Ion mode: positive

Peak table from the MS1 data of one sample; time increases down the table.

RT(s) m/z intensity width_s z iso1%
1057 469.919 2.3e1 3 - -
1058 730.687 6.1e1 11 - -
1058 641.572 6.0e1 5 - -
1058 430.914 4.6e1 5 - -
1058 599.527 4.1e1 6 - -
1058 583.485 2.9e1 5 - -
1058 686.632 6.5e1 5 - -
1058 675.635 6.0e1 5 - -
1058 669.615 4.6e1 5 - -
1058 683.620 4.4e1 2 - -
1058 747.728 3.0e1 4 - -
1058 626.674 2.4e1 5 - -
1058 498.893 2.4e1 6 - -
1059 677.649 6.0e1 4 - -
1059 668.606 5.9e1 6 - -
1059 473.359 2.9e1 6 - -
1059 506.464 2.4e1 3 - -
1059 408.361 1.7e1 5 - -
1060 265.963 5.7e1 6 - -
1060 561.497 5.2e1 8 - -
1060 586.522 5.1e1 8 - -
1060 583.582 4.1e1 5 - -
1060 548.494 5.3e1 5 - -
1060 764.714 3.2e1 9 - -
1060 450.384 1.5e1 5 - -
1061 587.522 4.5e1 3 - -
1061 726.673 3.7e1 12 - -
1061 628.569 6.3e1 23 - -
1061 724.685 5.3e1 7 - -
1061 687.640 4.6e1 6 - -
1061 699.634 4.4e1 6 - -
1061 501.389 2.5e1 7 - -
1062 700.640 6.4e1 8 - -
1062 601.530 6.1e1 17 - -
1062 583.589 4.3e1 9 - -
1062 695.650 4.2e1 6 - -
1062 735.648 3.7e1 5 - -
1062 401.279 3.6e1 3 - -
1062 129.989 3.6e1 21 - -
1062 518.463 3.1e1 5 - -
1062 135.003 1.4e1 6 - -
1062 651.652 5.7e1 3 - -
1062 445.310 3.5e1 10 - -
1062 512.511 3.5e1 5 - -
1062 481.449 1.6e1 3 - -
1063 589.527 6.0e1 7 - -
1063 611.619 5.4e1 3 - -
1063 508.477 3.6e1 7 - -
1063 741.676 2.2e1 5 - -
1063 380.324 1.5e1 6 - -
1063 684.614 6.3e1 10 - -
1063 675.639 6.0e1 5 - -
1063 629.565 5.7e1 8 - -
1063 522.491 5.4e1 12 - -
1063 702.664 4.9e1 5 - -
1063 691.673 4.4e1 7 - -
1063 683.629 3.7e1 4 - -
1063 498.498 3.0e1 7 - -
1064 679.657 6.3e1 2 - -
1064 585.502 5.3e1 5 - -
1064 510.485 4.6e1 7 - -
1064 709.633 4.1e1 4 - -
1064 520.478 3.9e1 3 - -
1064 543.444 3.3e1 11 - -
1064 429.308 2.7e1 3 - -
1064 483.470 1.6e1 7 - -
1064 551.524 5.8e1 6 - -
1064 158.961 3.6e1 4 - -
1064 491.429 2.7e1 7 - -
1064 480.448 2.4e1 4 - -
1064 339.334 1.9e1 6 - -
1064 469.917 1.3e1 5 - -
1065 600.534 6.0e1 21 - -
1065 657.585 5.6e1 11 - -
1065 572.509 4.8e1 7 - -
1065 313.231 3.3e1 4 - -
1065 514.516 2.7e1 4 - -
1065 645.591 6.3e1 4 - -
1065 671.614 5.7e1 5 - -
1065 657.599 5.7e1 7 - -
1065 670.608 5.3e1 5 - -
1065 698.636 5.2e1 5 - -
1065 742.694 3.3e1 9 - -
1065 492.445 2.5e1 6 - -
1065 466.423 2.0e1 7 - -
1065 335.274 1.9e1 3 - -
1066 575.521 6.0e1 8 - -
1066 668.617 5.9e1 4 - -
1066 665.654 5.5e1 5 - -
1066 613.538 4.6e1 5 - -
1066 273.166 2.7e1 8 - -
1066 751.682 2.2e1 4 - -
1066 504.444 2.0e1 5 - -
1066 410.350 1.8e1 4 - -
1066 615.542 6.1e1 12 - -
1066 537.498 5.1e1 4 - -
1066 519.456 4.2e1 11 - -
1066 571.491 3.6e1 9 - -
1066 506.455 3.4e1 6 - -
1066 713.647 3.2e1 3 - -
1066 341.257 1.4e1 5 - -
1067 505.442 3.3e1 6 - -
1067 733.545 1.8e1 3 - -
1067 463.396 1.5e1 4 - -
1067 573.501 5.1e1 6 - -
1067 639.650 4.3e1 5 - -
1067 509.473 3.6e1 5 - -
1069 100.112 5.1e1 2 - -
1069 373.793 4.4e1 2 - -
1070 108.963 3.1e1 5 - -
1070 370.832 5.7e1 3 - -
1070 158.000 4.0e1 5 - -
1070 360.806 3.0e1 4 - -
1071 163.991 2.1e1 4 - -
1072 398.747 1.5e1 4 - -
1072 217.857 3.4e1 5 - -
1072 130.006 2.1e1 8 - -
1072 211.896 1.2e1 4 - -
1073 215.882 1.6e1 4 - -
1073 466.716 1.5e1 4 - -
1073 272.877 3.2e1 3 - -
1073 413.743 2.5e1 3 - -
1073 138.971 1.9e1 3 - -
1074 174.955 5.4e1 2 - -
1074 312.812 2.5e1 3 - -
1074 139.926 1.3e1 3 - -
1074 293.858 5.0e1 5 - -
1074 124.955 2.4e1 5 - -
1074 214.894 2.3e1 7 - -
1074 443.747 1.8e1 4 - -
1074 148.467 1.0e1 6 - -
1075 358.811 4.2e1 6 - -
1075 199.985 3.9e1 7 - -
1075 466.794 9.1e0 3 - -
1076 259.891 5.1e1 5 - -
1076 420.782 2.6e1 3 - -
1076 271.892 2.2e1 5 - -
1076 108.960 1.6e1 3 - -
1076 196.000 1.1e1 3 - -
1076 488.705 9.1e0 4 - -
1076 145.929 5.0e1 4 - -
1076 299.901 3.7e1 7 - -
1076 136.458 1.7e1 4 - -
1076 218.862 1.0e1 4 - -
1077 169.975 5.6e1 11 - -
1077 110.518 3.8e1 13 - -
1077 137.991 2.9e1 6 - -
1077 301.891 2.1e1 3 - -
1077 109.019 1.8e1 11 - -
1077 112.517 1.0e1 10 - -
1077 494.807 4.1e1 3 - -
1078 156.966 6.1e1 10 - -
1078 140.956 3.2e1 6 - -
1078 117.934 2.7e1 13 - -
1078 185.911 1.5e1 3 - -
1078 247.868 1.1e1 2 - -
1078 256.883 2.8e1 3 - -
1078 217.860 2.0e1 4 - -
1079 275.890 5.5e1 5 - -
1079 144.986 3.2e1 6 - -
1079 138.996 2.5e1 10 - -
1079 510.815 1.0e1 8 - -
1079 125.474 9.1e0 4 - -
1079 363.793 4.9e1 5 - -
1079 270.892 3.7e1 6 - -
1079 263.864 3.4e1 6 - -
1079 297.888 1.0e1 3 - -
1079 102.009 9.7e0 9 - -
1079 482.720 8.5e0 5 - -
1079 102.505 8.1e0 8 - -
1080 512.813 4.2e1 6 - -
1080 176.971 2.1e1 4 - -
1080 138.960 8.7e0 8 - -
1080 145.930 4.1e1 4 - -
1080 201.002 3.5e1 9 - -
1080 138.991 2.0e1 4 - -
1080 140.994 1.2e1 5 - -
1081 125.965 1.7e1 6 - -
1081 288.892 1.5e1 9 - -
1081 103.956 1.1e1 4 - -
1081 455.766 1.0e1 5 - -
1081 206.427 8.1e0 3 - -
1081 171.993 6.2e1 13 - -
1081 115.966 4.3e1 5 - -
1081 404.799 1.3e1 4 - -
1082 453.778 5.8e1 5 1 19
1082 480.712 3.1e1 3 - -
1082 276.895 2.6e1 5 - -
1082 160.964 1.9e1 5 - -
1083 136.462 2.0e1 9 - -
1083 275.887 6.0e1 5 - -
1084 304.887 4.1e1 8 - -
1084 295.874 1.4e1 5 - -
1084 111.518 1.2e1 6 - -
1084 115.968 4.8e1 9 - -
1085 512.819 2.9e1 6 - -
1085 125.466 8.1e0 4 - -
1085 259.887 4.8e1 17 - -
1085 126.966 2.2e1 4 - -
1085 185.980 2.1e1 5 - -
